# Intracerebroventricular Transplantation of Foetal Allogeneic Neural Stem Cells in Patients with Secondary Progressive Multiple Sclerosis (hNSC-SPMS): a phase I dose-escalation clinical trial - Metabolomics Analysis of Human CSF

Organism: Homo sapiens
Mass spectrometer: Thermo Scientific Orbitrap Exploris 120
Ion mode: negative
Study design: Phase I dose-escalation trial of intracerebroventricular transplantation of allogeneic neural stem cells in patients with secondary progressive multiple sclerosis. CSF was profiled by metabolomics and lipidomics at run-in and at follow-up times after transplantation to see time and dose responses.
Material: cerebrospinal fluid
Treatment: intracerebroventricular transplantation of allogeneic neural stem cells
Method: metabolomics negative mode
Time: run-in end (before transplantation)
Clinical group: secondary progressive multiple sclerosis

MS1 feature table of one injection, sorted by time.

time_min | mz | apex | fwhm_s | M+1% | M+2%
3.67 | 467.2866 | 8.5e5 | 8 | 30 | -
3.67 | 74.9908 | 6.3e5 | 4 | - | -
3.67 | 581.1585 | 3.8e5 | 3 | - | -
3.67 | 101.0243 | 1.7e5 | 4 | - | -
3.67 | 421.1483 | 1.7e5 | 4 | - | -
3.68 | 298.0464 | 1.4e6 | 4 | - | -
3.68 | 570.1326 | 1.3e6 | 4 | - | -
3.68 | 150.0092 | 1.2e6 | 4 | - | -
3.68 | 299.0988 | 1.2e6 | 8 | - | -
3.68 | 243.0533 | 1.1e6 | 3 | - | -
3.68 | 226.0248 | 9.2e5 | 4 | - | -
3.68 | 151.0064 | 8.7e5 | 2 | - | -
3.68 | 241.0392 | 7.5e5 | 4 | - | -
3.68 | 580.1613 | 6.1e5 | 3 | - | -
3.68 | 321.0627 | 5.6e5 | 3 | - | -
3.68 | 315.0579 | 5.1e5 | 4 | - | -
3.68 | 317.0722 | 4.8e5 | 3 | - | -
3.68 | 419.1515 | 4.1e5 | 5 | - | -
3.68 | 247.0438 | 3.9e5 | 4 | - | -
3.68 | 74.9900 | 2.7e5 | 4 | - | -
3.68 | 173.0251 | 2.6e5 | 3 | - | -
3.68 | 211.0464 | 2.2e5 | 2 | - | -
3.68 | 389.0768 | 1.7e5 | 3 | - | -
3.68 | 721.1470 | 1.5e5 | 3 | - | -
3.68 | 535.4126 | 1.4e5 | 3 | - | -
3.68 | 365.1640 | 6.2e5 | 3 | - | -
3.68 | 226.0616 | 5.4e5 | 3 | - | -
3.68 | 447.0641 | 5.1e5 | 7 | 37 | -
3.68 | 120.0316 | 3.8e5 | 51 | - | -
3.68 | 781.0943 | 3.6e5 | 1 | - | -
3.68 | 156.9447 | 3.6e5 | 9 | - | -
3.68 | 227.0220 | 3.3e5 | 4 | - | -
3.68 | 745.1179 | 3.2e5 | 4 | - | -
3.68 | 169.0345 | 3.0e5 | 4 | - | -
3.68 | 594.3758 | 2.6e5 | 3 | - | -
3.68 | 522.0830 | 2.1e5 | 4 | - | -
3.68 | 896.1544 | 2.1e5 | 8 | - | -
3.68 | 500.0897 | 1.9e5 | 19 | - | -
3.68 | 595.1187 | 1.9e5 | 2 | - | -
3.68 | 371.0659 | 1.6e5 | 4 | - | -
